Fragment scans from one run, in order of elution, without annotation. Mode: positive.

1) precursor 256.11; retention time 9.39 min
89.0797:44 131.0699:39 138.0268:40 200.0791:100 238.3006:42 256.1079:58

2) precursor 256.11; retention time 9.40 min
84.9611:44 126.0162:41 159.9171:42 170.8613:43 200.0791:100 238.1438:59

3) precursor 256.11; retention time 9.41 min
72.0855:44 138.0257:52 182.0677:57 200.0798:100 233.0121:58

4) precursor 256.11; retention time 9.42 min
63.9990:71 66.9117:78 159.8347:78 196.0972:90 200.0784:100 238.1083:80

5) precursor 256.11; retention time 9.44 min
56.0229:89 114.0375:88 187.0915:100

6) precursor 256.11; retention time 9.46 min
200.0800:100 248.1517:57

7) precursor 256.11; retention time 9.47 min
66.9682:60 85.9010:61 200.0786:100 228.0728:81 256.1094:95

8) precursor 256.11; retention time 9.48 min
85.9742:65 113.0598:65 121.0766:66 137.0234:100 200.0778:79

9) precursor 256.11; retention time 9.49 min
66.8852:75 70.0036:74 193.7673:100 212.1845:84

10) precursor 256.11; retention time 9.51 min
82.9605:61 200.0796:100 220.9181:58

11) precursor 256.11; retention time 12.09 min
56.0530:42 58.9331:37 91.0545:55 110.0716:96 111.0793:48 137.0237:70 174.0768:50 200.0781:100 214.1078:50 228.0739:45

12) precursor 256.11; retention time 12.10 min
67.0551:47 113.8490:46 137.0234:50 138.0265:49 191.9801:51 200.0792:100 228.0755:95 256.1088:64

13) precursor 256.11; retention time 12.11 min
57.0706:26 57.9356:33 116.9719:80 138.0272:25 139.9880:100 171.0051:31 199.0736:25 200.0771:44 228.0750:29 256.1081:30

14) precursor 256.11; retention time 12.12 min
57.9357:54 110.0718:35 116.9720:100 139.9883:80 171.0047:43 176.9336:64 182.0695:35 200.0784:84 228.0732:39 232.9231:51

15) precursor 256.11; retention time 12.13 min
84.9600:60 91.0543:39 116.9718:58 139.9877:100 158.9274:63 171.0043:36 176.9332:84 200.0786:89 232.9234:47 233.0291:30

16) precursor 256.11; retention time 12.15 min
84.0811:30 84.9602:100 137.0241:26 139.9882:35 158.9280:61 176.9357:69 199.9516:30 200.0794:71 228.0735:32 232.9260:81

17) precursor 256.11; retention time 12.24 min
55.9353:40 72.0812:33 72.9377:48 98.0603:38 132.9694:39 137.0231:34 197.8914:63 200.0786:100 227.9703:46 239.1479:57

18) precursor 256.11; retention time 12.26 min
72.9377:48 89.0602:70 171.0034:55 184.9646:62 197.8909:58 200.0790:100 221.9346:45 228.0730:77 238.0582:52 256.1097:60

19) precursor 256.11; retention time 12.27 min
113.9640:45 137.0227:43 155.9860:37 166.9532:40 184.9650:46 197.8908:62 200.0786:78 227.9717:44 228.0728:100 256.1077:51

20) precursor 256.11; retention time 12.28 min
51.9407:36 70.0658:51 72.9377:56 89.0603:43 132.9697:61 141.9591:69 184.9653:79 200.0788:100 227.9688:54 256.1086:48

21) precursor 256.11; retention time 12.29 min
55.9349:79 89.0602:86 113.9637:85 132.9697:73 141.9591:89 200.0787:91 208.8824:81 212.9574:72 227.9686:63 256.1071:100

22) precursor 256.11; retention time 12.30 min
70.0657:43 72.9376:48 141.9591:57 176.9339:56 182.0670:44 184.9646:100 197.8896:42 200.0779:100 227.9705:55 239.1486:49

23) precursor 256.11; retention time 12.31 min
51.9408:63 69.0706:60 138.0270:57 141.9591:93 184.9649:100 197.8919:67 200.0785:79 227.9718:70 228.0740:85 238.0579:68

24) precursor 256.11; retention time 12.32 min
89.0604:49 138.0264:62 184.9648:55 197.8920:61 200.0796:74 219.8752:50 221.9626:67 227.9713:49 228.0738:65 239.1484:100

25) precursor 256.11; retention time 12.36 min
72.9378:47 89.0596:47 137.0235:47 141.9585:100 184.9649:84 197.8901:50 200.0786:70 227.9714:67 239.1489:61 256.1077:52

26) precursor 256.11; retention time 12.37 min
55.9350:35 98.0594:32 124.9324:40 141.9595:100 166.9541:44 184.9654:62 197.8902:44 200.0788:53 227.9707:62 239.1486:43

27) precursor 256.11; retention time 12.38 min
84.0809:47 89.0600:63 124.9325:84 141.9591:79 142.9424:51 166.9542:70 184.9644:61 200.0784:100 227.9702:93 256.1106:67

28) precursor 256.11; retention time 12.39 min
81.0704:47 89.0605:46 124.9325:78 141.9587:68 184.9650:100 197.8895:59 200.0780:51 227.9706:92 239.1483:49 256.1086:59

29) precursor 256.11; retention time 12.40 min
70.0657:52 89.0599:66 107.9297:48 141.9593:100 184.9651:75 197.8915:52 227.9706:42 228.0742:45 239.1482:43 256.1094:45

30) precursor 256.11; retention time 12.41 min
107.9304:39 124.9327:45 141.9588:100 184.9654:65 197.8905:53 200.0141:35 200.0787:73 211.1095:38 227.9702:88 228.0720:42

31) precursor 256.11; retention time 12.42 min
55.9354:57 72.9374:50 81.0703:50 124.9324:96 132.9697:52 141.9591:100 167.9391:62 184.9650:91 200.0785:100 256.1078:93

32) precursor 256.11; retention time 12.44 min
107.9301:40 113.9633:40 133.0861:51 141.9590:80 166.9547:48 184.9646:100 185.9487:47 195.9324:48 200.0782:48 227.9714:62

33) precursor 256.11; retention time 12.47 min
61.0403:33 89.8633:32 91.0542:39 141.9591:75 160.0023:34 184.9647:100 197.8895:40 227.9705:44 239.1497:38 256.1082:40

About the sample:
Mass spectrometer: Q Exactive Plus
Study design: Swab extracts in 50% ethanol were compared with standards, blanks and pooled QC runs.
Sample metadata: run type: pooled QC; method: positive mode, Q Exactive Plus
Data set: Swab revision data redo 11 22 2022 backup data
